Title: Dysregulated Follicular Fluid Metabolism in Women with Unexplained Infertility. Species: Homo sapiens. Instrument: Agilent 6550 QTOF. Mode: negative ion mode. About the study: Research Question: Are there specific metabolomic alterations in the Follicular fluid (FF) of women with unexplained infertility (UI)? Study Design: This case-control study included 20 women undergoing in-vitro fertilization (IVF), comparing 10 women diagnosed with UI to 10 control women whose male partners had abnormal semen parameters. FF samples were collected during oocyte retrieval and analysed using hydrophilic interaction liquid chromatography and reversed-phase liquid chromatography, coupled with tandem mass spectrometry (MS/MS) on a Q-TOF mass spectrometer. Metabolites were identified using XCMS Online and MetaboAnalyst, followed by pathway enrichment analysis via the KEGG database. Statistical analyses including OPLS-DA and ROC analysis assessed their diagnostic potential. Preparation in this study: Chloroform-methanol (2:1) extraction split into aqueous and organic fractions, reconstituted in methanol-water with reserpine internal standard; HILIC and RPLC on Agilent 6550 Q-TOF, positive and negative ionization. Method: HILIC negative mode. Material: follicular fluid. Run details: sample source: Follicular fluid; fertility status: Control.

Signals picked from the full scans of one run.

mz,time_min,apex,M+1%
111.0077,5.58,3.9e2,-
184.8705,5.60,5.2e2,-
105.0190,5.64,8.2e2,-
156.8964,5.64,5.3e2,-
141.8675,5.68,3.8e2,-
163.0027,5.68,3.6e2,-
300.0486,5.73,5.5e2,-
135.0257,5.75,7.2e2,-
226.9271,5.75,3.3e2,-
127.0017,5.75,2.7e2,-
259.0212,5.75,2.4e2,-
104.9266,5.76,5.7e2,-
163.0013,5.78,5.2e2,-
207.9302,5.80,6.1e2,-
210.9960,5.85,4.2e2,-
217.8494,5.85,3.5e2,-
178.8225,5.87,6.4e2,-
113.0236,5.87,4.1e2,-
166.9242,5.87,3.7e2,-
236.1038,5.87,3.5e2,-
223.8361,5.92,5.7e2,-
127.0040,5.92,3.6e2,-
127.0393,5.95,3.0e2,-
133.0129,5.95,3.0e2,-
114.9895,5.97,4.1e2,-
122.0252,5.97,3.3e2,-
293.1749,5.99,6.2e2,-
164.9563,5.99,5.2e2,-
176.9341,6.03,5.5e2,-
123.0087,6.03,4.3e2,-
300.0487,6.03,4.1e2,-
202.9184,6.03,4.1e2,-
312.8836,6.03,3.6e2,-
154.9011,6.07,6.8e2,-
223.8385,6.07,4.8e2,-
184.8747,6.08,5.9e2,-
198.8533,6.10,3.5e2,-
113.0244,6.10,3.2e2,-
104.9269,6.10,3.1e2,-
156.9282,6.14,8.0e2,-
178.8216,6.14,4.9e2,-
163.0013,6.14,4.0e2,-
208.9161,6.14,3.5e2,-
276.8771,6.14,3.3e2,-
158.8433,6.17,9.6e2,-
278.8742,6.17,4.2e2,-
186.8695,6.17,4.2e2,-
146.9606,6.17,3.6e2,-
146.0252,6.17,2.9e2,-
223.8343,6.22,4.4e2,-
205.8386,6.24,7.1e2,-
171.0192,6.24,4.8e2,-
198.8895,6.25,3.8e2,-
122.0240,6.25,3.2e2,-
156.9255,6.32,7.4e2,-
161.8436,6.32,7.0e2,-
193.7805,6.36,5.0e2,-
194.9463,6.36,4.4e2,-
132.9951,6.41,7.0e2,-
236.7578,6.41,5.0e2,-
147.0293,6.41,4.3e2,-
300.0489,6.41,4.2e2,-
207.9310,6.41,3.8e2,-
153.0198,6.41,3.4e2,-
259.8145,6.42,9.0e2,-
283.2631,6.44,7.1e2,-
644.2455,6.44,5.6e2,-
655.2730,6.44,5.3e2,-
152.9801,6.44,3.8e2,-
275.0881,6.46,5.8e2,-
146.0444,6.47,5.7e2,-
111.0070,6.47,4.7e2,-
293.8791,6.47,4.4e2,-
208.9156,6.47,4.0e2,-
204.8882,6.49,4.4e2,-
645.2397,6.54,7.9e2,-
114.9385,6.54,4.3e2,-
198.8540,6.54,3.4e2,-
122.0245,6.59,3.3e2,-
314.8790,6.61,3.5e2,-
312.8792,6.62,4.0e2,-
177.0191,6.64,5.1e2,-
111.0092,6.64,3.0e2,-
175.9588,6.69,3.8e2,-
207.9303,6.69,3.4e2,-
176.9367,6.71,6.5e2,-
178.8247,6.71,5.0e2,-
242.1745,6.74,4.9e2,-
609.2700,6.79,5.8e2,-
194.8567,6.79,3.8e2,-
178.9734,6.82,8.0e2,-
112.9391,6.82,5.5e2,-
132.9918,6.82,4.7e2,-
187.0975,6.86,9.5e2,-
204.8903,6.86,2.9e2,-
156.9292,6.87,6.2e2,-
200.8041,6.89,4.1e2,-
123.0075,6.89,3.1e2,-
166.8320,6.93,9.2e2,-
198.8081,6.93,8.5e2,-
122.8938,6.93,4.8e2,-
170.9915,6.97,4.5e2,-
129.0203,6.97,3.8e2,-
190.9276,6.99,7.1e2,-
125.8738,6.99,3.7e2,-
104.9231,6.99,3.2e2,-
170.0170,7.01,6.1e2,-
164.9563,7.01,4.6e2,-
166.9228,7.01,3.9e2,-
137.0225,7.02,4.3e2,-
177.0154,7.02,4.3e2,-
259.8156,7.06,8.2e2,-
220.8075,7.06,7.5e2,-
232.7634,7.06,7.2e2,-
193.0863,7.06,5.6e2,-
147.0288,7.09,7.2e2,-
163.0034,7.11,6.0e2,-
113.0239,7.11,5.0e2,-
197.0816,7.11,4.5e2,-
194.8615,7.11,3.8e2,-
247.0258,7.11,3.3e2,-
115.0392,7.11,2.7e2,-
255.2323,7.16,7.4e2,-
173.0810,7.16,7.0e2,-
164.9241,7.18,8.1e2,-
203.7985,7.18,3.2e2,-
132.9959,7.20,7.7e2,-
176.9357,7.20,6.6e2,-
122.8945,7.20,4.4e2,-
655.2744,7.20,3.3e2,-
215.8104,7.23,3.3e2,-
609.2738,7.23,2.9e2,-
222.8049,7.25,4.8e2,-
127.0006,7.25,2.8e2,-
164.9571,7.30,3.8e2,-
163.8399,7.31,9.6e2,-
220.8055,7.31,7.6e2,-
170.9896,7.31,5.1e2,-
177.0177,7.31,4.3e2,-
207.8365,7.31,4.2e2,-
160.8979,7.31,3.6e2,-
184.8760,7.37,5.2e2,-
163.0016,7.38,4.7e2,-
121.0292,7.38,4.0e2,-
253.1435,7.38,3.9e2,-
293.8781,7.43,3.5e2,-
178.9777,7.45,8.0e2,-
132.9935,7.45,7.4e2,-
158.9743,7.45,6.1e2,-
205.8388,7.45,5.0e2,-
177.0157,7.47,4.6e2,-
215.0568,7.47,2.7e2,-
154.9310,7.48,7.8e2,-
209.1536,7.48,7.1e2,-
247.0240,7.48,3.3e2,-
171.0164,7.50,4.0e2,-
164.9009,7.55,3.4e2,-
222.8066,7.62,5.2e2,-
163.0052,7.62,4.2e2,-
156.9282,7.64,5.0e2,-
102.9487,7.67,4.9e2,-
114.9375,7.67,4.1e2,-
123.0084,7.67,3.3e2,-
133.0133,7.67,3.2e2,-
223.8375,7.69,4.4e2,-
164.9560,7.69,4.2e2,-
121.0288,7.69,4.2e2,-
128.0352,7.71,5.9e2,-
178.8228,7.78,7.9e2,-
169.0872,7.78,4.8e2,-
216.8081,7.79,7.3e2,-
171.0187,7.79,4.6e2,-
176.9985,7.81,4.3e2,-
146.9608,7.83,4.8e2,-
257.7729,7.83,4.0e2,-
180.9759,7.83,3.4e2,-
122.8923,7.84,3.3e2,-
300.0481,7.86,4.5e2,-
196.8111,7.88,4.6e2,-
163.0024,7.95,6.2e2,-
123.0087,7.95,4.7e2,-
312.8801,7.95,4.0e2,-
314.8805,7.99,5.7e2,-
221.1141,7.99,4.6e2,-
133.0138,8.00,4.5e2,-
147.0066,8.02,4.0e2,-
177.0184,8.04,5.0e2,-
114.9386,8.04,3.9e2,-
211.0974,8.05,5.5e2,-
223.8376,8.07,4.7e2,-
137.0242,8.07,4.5e2,-
164.9266,8.10,6.6e2,-
200.8041,8.10,2.7e2,-
146.0251,8.10,2.6e2,-
221.1185,8.16,5.9e2,-
129.0186,8.16,4.6e2,-
127.0392,8.16,3.5e2,-
121.0286,8.20,4.3e2,-
153.0202,8.20,3.5e2,-
314.8791,8.20,3.3e2,-
